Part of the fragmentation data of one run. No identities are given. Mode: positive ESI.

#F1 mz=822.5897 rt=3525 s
681.667 100
183.997 9
763.827 6

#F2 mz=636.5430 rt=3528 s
572.582 100
618.621 46
274.172 41
538.304 35
339.956 32
268.032 27
619.625 27
295.124 26
592.387 24
578.447 19
222.002 19
247.303 18
520.612 18
306.035 17
211.150 15
307.360 15
267.209 14
308.274 13
573.705 13
323.222 12
279.179 10
261.281 8
600.408 7
194.121 7
159.986 5

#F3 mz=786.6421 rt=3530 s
294.318 100
183.997 11
743.583 10
688.636 6
727.687 6
645.678 6

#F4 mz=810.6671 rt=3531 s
751.572 100
810.666 73
184.008 30
627.626 17
669.623 15
792.629 13
630.720 5

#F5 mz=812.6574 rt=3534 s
184.073 100
207.997 81
605.549 17
120.966 13
185.077 10
627.529 9
146.981 6

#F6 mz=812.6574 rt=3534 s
812.653 100
753.583 21
605.684 19
183.983 17
207.993 8
714.633 8
725.650 6
752.666 6
629.436 4
769.618 4
627.734 4
548.567 3
770.548 3
795.865 3
791.644 2
650.355 2
265.331 2
726.642 2
299.263 1
600.675 1
715.942 1
632.791 1

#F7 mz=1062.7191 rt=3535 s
498.374 100
1044.840 34
412.277 31
641.687 22
409.850 12
975.677 11
451.299 10
356.176 10
421.395 9
424.216 9
476.227 8
437.358 7
931.890 7
778.308 7
796.776 7
982.304 6
944.037 6
455.299 6
961.820 6
332.274 6
403.282 5
508.446 5
1026.880 5
1018.577 5
800.580 5
422.431 5
1019.876 4
499.659 4

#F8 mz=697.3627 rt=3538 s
312.322 100
680.263 42
311.340 15
599.581 12
578.541 9
189.088 7
308.180 7
577.673 7
573.549 6
432.409 6
475.774 6
228.047 6
652.426 4

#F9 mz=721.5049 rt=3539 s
184.041 100
703.731 27
580.651 27
623.849 14
638.762 9
319.283 9
184.917 8
597.538 7
702.744 7
659.347 6
351.414 6
239.816 6
410.663 5
636.441 5
484.177 5
577.847 5
440.366 4
649.667 4

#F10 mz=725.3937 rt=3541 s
627.608 100
563.608 38
483.390 36
690.037 24
707.736 20
681.400 19
373.327 14
391.869 12
666.310 11
291.299 11
427.255 10
682.823 9
293.297 7
317.240 7
339.188 7
465.497 6
653.591 6
345.222 6
621.890 4
640.484 4

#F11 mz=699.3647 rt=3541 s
682.382 100
323.375 41
342.189 13
341.068 8
655.588 8
601.576 6
340.036 6

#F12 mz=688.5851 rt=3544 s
688.587 100
670.635 21
349.289 18
207.176 7
652.562 3

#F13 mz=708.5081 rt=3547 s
690.476 100
652.470 51
305.381 44
689.647 39
306.251 36
666.287 35
610.584 33
183.114 22
349.230 15

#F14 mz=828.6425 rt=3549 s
785.562 100
769.486 67
183.994 36
786.583 24
645.514 19
810.667 16
687.613 14
796.960 10
198.036 10
793.078 9
566.619 9
667.125 9
250.170 8
660.710 8
536.464 8
575.678 8
748.439 7
592.550 7
730.817 7
618.587 6
665.766 6
564.549 5
644.277 5
705.623 5
519.299 5
668.224 5
264.196 4
197.025 4

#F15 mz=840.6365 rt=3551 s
183.933 100
655.558 50

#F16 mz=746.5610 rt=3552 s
605.613 100
184.020 41
746.566 14
648.585 6
649.550 6
508.423 5
606.830 4

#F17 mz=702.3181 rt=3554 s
339.288 100
313.273 63
702.320 44
364.259 13
390.275 8
95.085 5
311.259 4
266.285 4

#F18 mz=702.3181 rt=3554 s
364.248 100
390.320 52
684.574 31
339.312 20
392.382 10
313.299 7

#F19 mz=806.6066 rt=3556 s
497.290 100
390.264 71
498.380 54
551.322 52
391.246 48
666.570 45
418.372 28
789.805 20
552.445 17
417.392 17
627.601 12
645.612 8
184.011 7
665.675 4

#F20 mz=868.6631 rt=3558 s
183.952 100
184.970 22
683.732 12
185.984 9
781.697 9
770.671 7
584.379 7
207.981 6
583.380 6
661.623 6

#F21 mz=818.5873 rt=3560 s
818.583 100
677.534 46
775.535 45
655.576 16
533.248 14
656.771 14
184.220 10
522.289 10
443.360 9
720.547 9
760.797 8
341.212 7
699.633 7
688.492 5
633.690 5
314.264 5

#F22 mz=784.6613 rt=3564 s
184.073 100
146.981 45
601.514 23
579.532 15
185.077 8
207.998 7
725.504 6

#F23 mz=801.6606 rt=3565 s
184.080 100
758.606 99
660.590 35
757.615 23
783.861 7
678.867 7
185.133 7
535.095 6
759.716 6
714.718 6
524.515 5
614.421 5
414.321 5
742.591 5
415.402 4

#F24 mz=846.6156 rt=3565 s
184.073 100
661.611 19
787.554 12
146.981 11
104.107 11
705.571 11
120.966 9
663.563 7
185.077 5
164.007 5

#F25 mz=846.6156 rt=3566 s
661.680 100
787.708 79
828.674 43
803.583 38
723.658 18
757.117 18
705.824 18
592.373 17
829.986 13
258.115 9
505.100 8
564.147 8
790.557 8
595.354 7
183.903 7
656.759 7
424.690 5
789.222 5
492.474 5

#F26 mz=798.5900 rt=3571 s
184.063 100
755.589 75
739.637 75
657.765 72
635.874 26
480.374 22
616.689 20
618.756 19
617.805 15
530.604 13
756.721 11
661.336 9
771.078 7
366.278 7
399.242 6
619.479 5
765.940 5
505.745 5
658.628 4
675.725 4

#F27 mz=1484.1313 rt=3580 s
780.583 100
392.283 25
389.349 12
704.621 11
954.878 10
1030.999 10
639.647 9

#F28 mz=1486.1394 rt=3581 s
781.620 100
782.664 68
780.577 54
392.334 34
393.351 25
389.271 20
1032.867 19
705.502 18
390.258 12
956.771 12
704.553 12
955.850 11
639.641 9
706.580 9
641.586 9
1031.935 7
640.655 6
954.844 5
1030.844 5
391.445 4

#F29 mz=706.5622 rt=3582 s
393.280 100
394.273 66
392.254 59
688.559 39
314.311 20
315.212 15
313.317 12
183.995 11

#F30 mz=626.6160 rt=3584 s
608.667 100
563.632 52
581.559 29
609.667 20
536.776 18
339.160 17
545.484 10
510.539 9
312.359 7
572.808 7
290.177 6
514.452 6
366.284 6
323.358 6
526.044 6
597.465 5
343.220 5
297.189 5
610.744 5
270.209 4
341.309 4

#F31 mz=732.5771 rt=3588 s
184.073 100
368.323 33
369.326 24
367.320 19
365.263 6
364.259 4

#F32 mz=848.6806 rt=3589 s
848.682 100
184.052 13
721.632 5
840.204 5
831.183 3
663.822 3
481.111 3
508.188 2
650.461 2
566.433 2
826.870 2
750.537 1
286.063 1
538.495 1
525.290 1
498.292 1
788.556 1
341.397 1

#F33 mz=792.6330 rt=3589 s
184.006 100
651.593 65
184.989 25
186.014 10

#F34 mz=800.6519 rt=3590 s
184.049 100
757.587 32
782.656 15
360.447 9
702.689 7
602.831 7
776.783 4

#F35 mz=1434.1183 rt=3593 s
730.569 100
704.531 63
980.915 27
364.197 26
392.326 23
926.945 20
589.607 16
563.582 11
367.369 9
313.268 9
954.684 5

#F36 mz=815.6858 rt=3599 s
184.098 100
797.771 34
185.071 21
186.100 12
772.520 7
717.477 6
755.669 5
756.668 4
632.921 4

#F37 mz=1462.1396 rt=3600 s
731.616 100
732.625 56
730.581 56
392.289 25
393.338 18
982.907 18
981.964 15
364.192 15
953.966 14
589.711 14
590.680 14
954.947 13
339.237 10
713.725 10
340.374 10
367.389 9
591.649 8
365.257 7
981.317 7
712.774 6
368.303 5
756.702 4
714.629 4

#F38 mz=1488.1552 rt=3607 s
757.781 100
730.898 59
731.752 59
368.375 45
616.547 44
758.722 39
1008.917 38
392.336 38
782.679 37
390.219 33
367.219 31
391.241 31
837.586 30
756.506 30
591.596 23
1008.037 22
732.640 19
707.181 19
617.741 16
979.326 16
884.543 16
1007.375 14
643.761 11
961.700 11
308.178 11
1347.485 10
627.842 10
641.657 10

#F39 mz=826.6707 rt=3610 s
685.631 100
783.650 36
684.833 17
183.980 6
683.683 5

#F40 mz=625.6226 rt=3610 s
339.360 100
269.202 26
169.997 19
607.711 18
512.174 16
479.267 14
428.521 13
265.315 13
141.092 11
421.167 10
369.001 9
370.256 8
201.942 8
277.200 7
567.517 7
160.983 7
279.259 7
241.144 7
145.897 6
225.138 6
156.916 5
240.136 5
569.576 5
393.339 5
192.216 4
294.996 4
511.161 4

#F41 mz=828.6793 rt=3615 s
810.781 100
687.741 84
785.527 77
184.063 25
769.572 24
685.769 17
786.543 16
828.689 15
686.572 13
705.703 13
517.387 8
666.875 7
185.020 6
756.877 6
535.632 5
811.866 5
648.826 5
689.539 5
770.538 5
414.297 4

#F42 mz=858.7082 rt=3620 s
264.268 100
602.582 28
252.268 17
620.596 12
590.596 10
207.997 9
184.070 9
282.277 8
202.932 5
424.753 5
634.719 5
537.928 5
96.983 4

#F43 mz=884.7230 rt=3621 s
264.268 100
252.268 17
282.278 11
628.593 10

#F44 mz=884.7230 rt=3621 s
808.678 100
646.707 24
826.475 12

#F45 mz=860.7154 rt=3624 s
265.271 100
264.268 85
184.073 60
252.268 23
253.272 20
266.275 20
823.660 10
590.597 9
283.279 9
637.734 9
539.076 8
251.108 7
195.130 7
557.923 7
276.827 7
753.083 6
197.798 6
276.214 6
786.651 6
316.082 6
196.165 6
278.783 6
702.417 6
101.874 6
106.996 5

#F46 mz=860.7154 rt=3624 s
784.698 100
783.665 15
802.837 14
622.752 4

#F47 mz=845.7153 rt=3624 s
184.073 100
185.076 29
186.077 19

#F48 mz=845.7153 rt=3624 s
183.976 100
185.223 23
789.453 16
786.571 14
186.113 12
589.363 11
363.283 10
723.096 8
691.713 6
506.474 6
797.573 5
668.799 5

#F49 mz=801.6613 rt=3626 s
784.664 100
759.604 29
184.036 16
661.662 9
367.394 5

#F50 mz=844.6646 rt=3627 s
184.025 100
184.981 31
186.052 12

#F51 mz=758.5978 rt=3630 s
184.073 100
368.323 34
617.585 22
369.326 20
367.319 20
366.308 13
97.101 9
365.304 6
391.280 6
394.337 6
111.117 5

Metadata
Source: Mus musculus
Mass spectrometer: LTQ Orbitrap Velos
Extract: MPLEx chloroform/methanol, lipid phase
Method: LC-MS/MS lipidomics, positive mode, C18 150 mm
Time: 2 days
Strain: C57BL/6J
Treatment: wild-type West Nile virus
Material: brain cortex
Study: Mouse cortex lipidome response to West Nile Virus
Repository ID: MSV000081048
